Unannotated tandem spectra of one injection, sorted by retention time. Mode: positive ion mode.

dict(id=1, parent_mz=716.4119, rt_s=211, peaks=[(185.159,1726),(187.106,1853),(199.068,2030),(201.177,1649),(209.093,1675),(229.163,2056),(235.084,2690),(244.093,1827),(244.124,1649),(245.112,2385),(258.106,2183),(268.162,1752),(277.128,2056),(280.125,1954),(285.151,2361),(300.159,2742),(317.184,1954),(327.124,1700),(360.233,1649),(371.162,1802),(371.192,1649),(374.142,2666),(384.203,1649),(388.180,2030),(398.241,1649),(419.704,1649),(425.240,1879),(453.356,2056),(490.222,2437),(515.330,1879),(543.342,2258),(556.365,1802),(580.335,2539),(713.412,1700),(714.310,3198),(716.413,10000)])

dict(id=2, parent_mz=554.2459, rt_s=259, peaks=[(87.101,775),(121.084,730),(130.053,798),(147.110,923),(159.089,912),(167.083,775),(173.134,1003),(213.156,1255),(217.129,1038),(219.087,901),(229.142,1118),(229.160,1232),(230.158,1118),(245.146,798),(246.143,1038),(256.167,867),(261.157,798),(270.109,855),(294.177,787),(301.154,867),(308.151,821),(326.136,730),(339.876,730),(350.148,753),(374.681,730),(381.713,809),(415.220,775),(425.785,787),(470.724,787),(486.294,730),(518.220,981),(536.241,5703),(537.239,1631),(538.249,787),(545.303,981),(554.245,10000)])

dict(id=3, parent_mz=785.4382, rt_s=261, peaks=[(126.021,721),(245.187,404),(271.062,497),(300.146,417),(303.001,417),(347.734,429),(437.926,435),(462.268,1169),(462.328,460),(463.272,522),(478.268,671),(480.277,7666),(481.278,2705),(482.280,1238),(498.289,1903),(499.286,784),(502.250,454),(515.295,423),(516.298,2146),(517.306,1368),(520.273,516),(527.185,404),(527.332,479),(530.257,417),(538.278,10000),(539.283,3701),(540.283,1219),(541.280,591)])

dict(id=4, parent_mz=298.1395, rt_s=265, peaks=[(95.091,3171),(139.110,1383),(149.139,1298),(157.100,1426),(163.969,3638),(171.115,1149),(175.041,1553),(175.151,1255),(179.964,1340),(181.043,1277),(181.978,10000),(184.121,1489),(186.141,1277),(195.113,1255),(197.132,1404),(199.146,1298),(199.990,3276),(200.112,1702),(203.101,1234),(211.003,1234),(211.152,1213),(222.979,1681),(228.185,1213),(233.124,1553),(235.144,1277),(236.986,1362),(238.175,1553),(257.093,1234),(269.122,1489),(281.187,1362),(282.024,1234)])

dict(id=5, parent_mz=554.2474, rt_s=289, peaks=[(85.074,333),(86.097,350),(120.076,399),(129.101,350),(130.065,416),(136.079,366),(143.117,344),(148.006,388),(166.083,355),(167.024,378),(183.146,344),(185.080,427),(188.143,361),(191.102,338),(202.167,355),(215.118,388),(229.112,378),(281.925,350),(313.225,361),(337.269,344),(345.211,422),(395.238,350),(399.225,477),(431.259,388),(444.419,399),(484.245,822),(501.202,439),(512.304,350),(518.228,699),(520.279,599),(534.238,394),(536.235,1110),(537.245,694),(538.242,516),(538.280,538),(554.246,10000)])

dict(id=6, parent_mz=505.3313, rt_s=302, peaks=[(95.084,6539),(98.975,6295),(105.068,6664),(107.080,7897),(109.101,8886),(114.054,10000),(120.087,7156),(137.134,9503),(141.068,7653),(145.084,7773),(149.095,6415),(160.097,6415),(160.125,6788),(163.856,7897),(202.123,6539),(209.036,7405),(224.067,7036),(235.154,6912),(251.158,5799),(269.195,7773),(282.221,8270),(301.122,6047),(307.074,6415),(331.177,6171),(335.274,6788),(337.254,8021),(339.883,8021),(341.105,7653),(343.153,5679),(353.238,6912),(369.195,5923),(373.098,6539),(389.669,8638),(408.157,6539),(466.236,5799),(489.073,8762)])

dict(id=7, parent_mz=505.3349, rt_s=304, peaks=[(77.109,1484),(86.100,1637),(95.084,1354),(107.086,2030),(115.037,1157),(117.055,1026),(122.060,1070),(155.086,1026),(172.121,1092),(187.109,1179),(216.099,1288),(219.143,1484),(225.160,1026),(228.138,1354),(231.181,1484),(243.177,1070),(247.133,1048),(249.162,1113),(250.123,1092),(263.153,1245),(269.100,1223),(283.161,1288),(293.139,1026),(308.225,1092),(313.151,1442),(321.116,1026),(339.235,1070),(349.171,1070),(390.400,1048),(397.902,1462),(402.204,1157),(413.994,1092),(424.155,1135),(447.280,1528),(451.267,1113),(505.335,10000)])

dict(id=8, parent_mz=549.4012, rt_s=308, peaks=[(113.002,869),(125.098,782),(137.064,955),(140.068,1774),(158.091,620),(171.116,769),(175.116,1278),(184.072,657),(189.123,745),(205.160,657),(211.183,769),(215.174,633),(225.095,720),(249.222,695),(260.115,657),(269.156,670),(297.252,670),(299.128,819),(329.729,757),(359.223,869),(415.184,745),(418.129,806),(429.230,1302),(430.295,918),(434.194,657),(440.709,657),(447.205,844),(465.245,695),(477.750,819),(502.761,657),(510.874,806),(511.265,682),(514.416,682),(520.221,831),(532.411,980),(549.401,10000)])

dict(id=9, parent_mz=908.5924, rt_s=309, peaks=[(185.053,471),(189.162,504),(213.160,496),(229.161,487),(245.187,569),(255.211,520),(263.140,487),(276.150,512),(292.139,487),(339.267,658),(346.157,471),(371.262,520),(373.175,609),(373.276,577),(414.026,471),(415.207,552),(417.159,544),(440.276,479),(462.276,1307),(464.283,10000),(464.356,528),(465.286,2405),(466.281,1779),(467.280,520),(480.277,1324),(480.878,585),(482.291,4810),(482.361,536),(482.799,504),(483.296,1722),(500.298,1088),(504.278,804),(512.984,552),(524.283,512),(580.255,1276),(700.359,544)])

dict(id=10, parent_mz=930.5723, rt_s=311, peaks=[(118.087,597),(130.051,539),(184.072,812),(244.167,473),(245.112,489),(247.109,763),(282.175,473),(337.250,614),(348.128,497),(350.759,464),(355.267,705),(373.276,1053),(386.318,539),(409.686,514),(410.318,514),(422.057,473),(441.249,597),(462.305,481),(464.279,1020),(465.283,887),(466.279,531),(482.298,763),(486.265,1194),(495.783,539),(502.307,746),(504.275,1144),(505.273,1576),(506.281,489),(520.275,1202),(521.332,614),(522.284,10000),(523.286,3574),(524.287,1301),(524.363,522),(525.304,970),(541.253,564)])

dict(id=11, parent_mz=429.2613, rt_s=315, peaks=[(64.078,880),(93.075,834),(107.086,1108),(120.890,865),(123.116,1047),(129.080,1032),(131.087,1381),(134.113,1154),(142.087,911),(160.120,1017),(175.146,880),(185.140,1093),(188.086,834),(189.164,1260),(197.129,820),(197.159,1002),(200.154,1093),(201.140,911),(215.180,941),(221.157,971),(223.871,971),(228.186,1032),(255.210,804),(270.197,804),(271.165,820),(271.201,850),(273.208,804),(281.351,820),(320.256,1320),(346.116,880),(354.240,1002),(356.211,820),(356.266,1350),(377.175,1002),(387.330,1154),(429.263,10000)])

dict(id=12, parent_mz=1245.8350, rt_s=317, peaks=[(309.080,761),(355.847,870),(366.131,833),(371.250,604),(429.261,5239),(429.320,664),(430.263,2125),(431.275,10000),(432.091,881),(432.277,3296),(447.247,712),(448.282,676),(487.277,652),(552.849,749),(594.289,616),(630.391,797),(631.444,640),(631.894,604),(632.421,1244),(632.912,1763),(633.443,1135),(634.710,580),(659.441,1039),(792.632,881),(834.955,724),(835.525,2113),(836.185,833),(836.548,1848),(837.070,688),(837.545,5171),(838.555,2283),(839.554,2246),(840.567,906),(922.286,881),(1060.526,664),(1089.581,701)])

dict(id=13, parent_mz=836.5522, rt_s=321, peaks=[(86.097,490),(218.132,498),(219.131,459),(265.849,420),(272.063,459),(339.371,420),(416.103,498),(427.157,412),(428.275,412),(429.260,4075),(429.316,428),(430.263,739),(431.276,10000),(432.278,3289),(439.371,505),(449.290,786),(460.694,474),(472.302,513),(475.207,412),(604.236,420),(635.923,435),(684.883,412),(695.972,443),(709.785,451),(728.120,412),(744.881,404),(747.281,420),(763.342,451)])

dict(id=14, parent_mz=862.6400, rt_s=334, peaks=[(330.129,406),(355.268,417),(373.272,640),(449.241,562),(452.253,417),(454.351,10000),(455.133,401),(455.351,3928),(456.356,1642),(580.831,556),(607.376,428)])

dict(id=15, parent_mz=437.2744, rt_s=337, peaks=[(85.065,969),(107.089,864),(121.101,1163),(125.095,880),(187.153,999),(209.132,1028),(211.097,1610),(214.165,1133),(222.858,1118),(242.140,1013),(245.181,1028),(255.211,894),(265.199,999),(269.140,924),(273.182,894),(292.102,984),(319.259,1013),(325.878,1177),(337.206,864),(339.278,1043),(354.254,999),(355.262,6987),(356.266,939),(357.267,999),(358.225,909),(408.661,909),(409.184,1490),(410.182,1385),(411.289,894),(413.299,2832),(414.298,939),(422.131,984),(426.689,1237),(431.279,10000),(432.281,3054),(433.286,2251)])

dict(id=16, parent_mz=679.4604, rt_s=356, peaks=[(127.065,1146),(129.103,873),(141.106,945),(149.944,1000),(157.138,873),(175.070,1036),(183.179,854),(184.070,1727),(227.104,1018),(234.107,945),(256.104,873),(280.195,964),(300.150,1182),(334.188,909),(345.200,945),(348.184,1055),(353.269,945),(365.702,1309),(371.212,1000),(389.191,1109),(391.108,927),(419.196,1091),(457.241,945),(471.216,1182),(475.234,1018),(493.979,964),(501.298,1364),(511.801,927),(515.806,1255),(519.035,1073),(520.331,873),(532.389,982),(545.903,982),(555.166,982),(596.973,1164),(679.462,10000)])

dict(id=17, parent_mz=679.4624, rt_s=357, peaks=[(97.990,1804),(120.079,2883),(128.116,1178),(129.098,1630),(135.125,1680),(137.132,1404),(152.118,1354),(199.183,1254),(254.956,1178),(285.235,1278),(285.968,1804),(292.125,1904),(336.688,1203),(353.194,2507),(363.258,1354),(364.224,1428),(370.132,1554),(393.233,1178),(424.269,1354),(437.207,1354),(437.282,1203),(464.183,1754),(468.183,1378),(481.175,1254),(489.729,1328),(501.285,2206),(510.232,1254),(517.161,1254),(518.120,1404),(552.247,1454),(566.189,1404),(569.258,1354),(581.057,1354),(581.244,1554),(618.895,1478),(679.458,10000)])

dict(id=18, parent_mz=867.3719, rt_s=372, peaks=[(453.167,10000),(454.171,3442),(455.167,1133)])

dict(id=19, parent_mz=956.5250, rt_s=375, peaks=[(104.106,1149),(159.087,862),(173.126,1092),(184.074,5767),(185.077,1092),(232.988,996),(279.134,1035),(291.151,1016),(367.239,977),(411.272,1016),(429.213,1092),(438.191,939),(475.722,939),(481.225,1245),(490.294,1207),(502.297,1073),(506.253,1169),(526.095,881),(540.302,1360),(542.328,2433),(543.329,3372),(544.327,1016),(562.698,881),(563.293,977),(564.305,10000),(564.388,920),(565.309,2932),(566.237,1111),(566.301,1379),(567.301,1207),(567.357,1016),(597.122,1092),(605.952,1016),(683.058,977),(804.903,920),(832.366,1016)])

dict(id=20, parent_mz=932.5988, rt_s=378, peaks=[(104.107,2156),(148.053,413),(200.098,459),(311.223,405),(338.269,451),(357.276,646),(358.282,467),(408.234,436),(411.232,506),(415.277,747),(447.216,451),(481.236,1152),(482.227,591),(487.303,482),(506.346,467),(529.237,428),(535.318,459),(540.304,10000),(541.143,1121),(541.309,1992),(541.480,459),(542.196,413),(542.322,2327),(543.152,770),(543.244,420),(543.334,996),(543.369,420),(545.159,436),(873.066,405)])

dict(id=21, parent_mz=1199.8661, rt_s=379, peaks=[(52.918,750),(104.110,895),(147.109,823),(206.095,750),(358.311,736),(381.698,808),(394.152,693),(415.078,880),(415.284,10000),(416.280,4199),(416.344,808),(417.301,837),(433.295,3262),(433.379,938),(434.169,793),(434.301,1111),(435.301,779),(449.276,736),(542.323,952),(564.303,1270),(565.316,1270),(611.912,707),(722.312,909),(748.509,721),(767.230,793),(802.124,765),(803.820,866),(805.530,851),(805.822,793),(807.380,765),(807.573,3333),(808.578,1746),(809.603,967),(812.409,952),(823.022,851),(1079.983,721)])

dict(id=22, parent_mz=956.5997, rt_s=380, peaks=[(104.106,1160),(219.205,537),(305.161,640),(317.099,461),(317.280,444),(355.019,759),(359.260,537),(373.160,572),(375.163,469),(387.252,478),(443.280,529),(445.542,452),(451.508,444),(463.280,640),(479.925,546),(505.235,1681),(513.704,495),(542.337,495),(543.815,452),(547.706,452),(553.869,486),(558.195,469),(561.789,529),(563.038,512),(563.393,580),(564.305,10000),(565.309,5317),(566.306,1390),(567.311,452),(568.267,435),(569.283,751),(576.223,597),(578.329,504),(587.361,623),(611.322,435),(651.365,691)])

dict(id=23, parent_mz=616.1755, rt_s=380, peaks=[(97.101,966),(102.054,937),(104.108,1023),(147.092,706),(186.117,735),(223.092,706),(225.110,994),(262.045,894),(264.276,735),(268.214,750),(294.287,1110),(309.031,980),(323.085,692),(323.110,980),(332.029,980),(336.207,836),(337.273,778),(357.284,1700),(423.107,1081),(425.224,836),(430.153,706),(439.354,706),(489.201,735),(505.229,922),(551.065,836),(556.165,764),(557.170,4756),(558.163,922),(562.298,850),(573.144,706),(576.404,692),(579.155,764),(585.931,778),(613.826,692),(614.183,908),(616.174,10000)])

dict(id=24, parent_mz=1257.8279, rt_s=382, peaks=[(415.285,493),(473.241,10000),(474.245,3770),(475.239,3901),(476.242,723),(829.554,511),(865.534,3250),(866.533,2751),(867.531,1721),(868.539,732)])

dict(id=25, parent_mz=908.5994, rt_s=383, peaks=[(104.108,888),(457.234,1256),(495.320,451),(516.306,10000),(517.308,3367),(518.313,1054)])

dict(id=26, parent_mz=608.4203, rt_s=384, peaks=[(107.101,1169),(135.114,1228),(147.080,1053),(155.109,1267),(156.073,1345),(165.091,1072),(167.107,1072),(195.116,1033),(197.148,1228),(207.139,1326),(216.123,955),(217.103,1072),(221.223,1228),(223.163,1092),(338.094,1130),(339.269,1910),(357.280,10000),(357.387,1150),(358.283,2983),(359.294,1365),(360.419,1111),(394.277,1404),(394.778,1150),(397.319,1578),(399.326,3101),(412.277,1072),(413.281,1072),(415.278,1754),(415.767,975),(431.248,1482),(450.275,1033),(462.788,1033),(463.789,994),(467.266,1754),(590.434,1033),(608.421,1462)])

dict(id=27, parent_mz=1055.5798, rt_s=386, peaks=[(187.100,1335),(207.181,1512),(217.123,1061),(218.272,1080),(247.059,4341),(301.729,1512),(309.016,2515),(311.021,1238),(326.240,1080),(337.274,10000),(338.274,4932),(339.273,1925),(401.064,2024),(473.243,1002),(494.318,1120),(498.397,1512),(500.273,1709),(516.300,1120),(518.295,1140),(572.225,1120),(609.187,1120),(619.373,1002),(639.249,1080),(645.153,1140),(645.276,4165),(646.284,1650),(663.284,8369),(663.393,1080),(664.294,2986),(665.297,1395),(667.874,1080),(678.384,1277),(686.287,1041),(802.427,1041),(979.058,1061),(1015.510,1041)])

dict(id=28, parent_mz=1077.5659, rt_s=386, peaks=[(175.146,870),(197.139,1284),(233.826,1403),(257.150,830),(337.276,1008),(339.297,1008),(344.085,948),(361.263,988),(362.276,1008),(445.269,1146),(461.867,1028),(464.361,948),(476.316,948),(478.283,1600),(494.324,1205),(500.282,830),(516.304,850),(566.325,948),(581.113,988),(603.311,1127),(616.161,1028),(617.188,1107),(635.140,870),(656.161,1166),(667.334,870),(672.613,870),(685.194,1146),(685.270,10000),(685.399,948),(686.271,2015),(687.345,929),(689.358,1067),(729.218,1067),(781.322,850),(828.962,1008),(986.779,1107)])

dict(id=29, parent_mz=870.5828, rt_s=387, peaks=[(88.068,471),(117.905,711),(184.073,1764),(187.013,471),(198.052,536),(203.098,646),(216.230,490),(265.878,674),(303.049,499),(306.151,471),(311.176,545),(313.995,508),(335.161,508),(336.887,702),(337.273,10000),(337.338,1228),(338.277,4045),(338.326,702),(367.280,554),(437.186,822),(460.288,1219),(474.764,573),(478.291,4487),(479.296,1450),(480.290,674),(482.339,582),(483.261,702),(484.246,517),(495.224,702),(498.237,563),(520.338,1736),(521.334,895),(542.318,573),(543.321,877),(543.369,554),(616.188,471)])

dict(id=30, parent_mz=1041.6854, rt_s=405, peaks=[(104.110,1188),(184.072,5342),(185.075,895),(186.074,957),(209.056,756),(221.921,1034),(313.267,1281),(315.279,1111),(337.267,849),(343.197,911),(379.073,833),(433.242,818),(454.297,941),(454.345,787),(496.185,864),(496.339,3303),(498.358,818),(499.272,803),(518.321,1219),(530.306,1327),(531.027,849),(531.267,10000),(532.273,3240),(532.336,833),(533.280,1868),(534.357,1482),(544.326,1373),(546.350,2593),(566.737,895),(568.345,833),(592.343,2191),(722.461,818),(867.443,941),(909.520,818),(945.565,818),(1041.688,2377)])

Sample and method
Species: Mus musculus
Mass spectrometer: maXis
Study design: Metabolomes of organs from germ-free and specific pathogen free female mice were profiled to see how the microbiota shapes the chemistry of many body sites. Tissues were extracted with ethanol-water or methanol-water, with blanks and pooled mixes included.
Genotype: specific pathogen free
Health: healthy
Sex: female
Method: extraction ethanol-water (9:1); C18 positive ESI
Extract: ethanol-water (9:1)
Data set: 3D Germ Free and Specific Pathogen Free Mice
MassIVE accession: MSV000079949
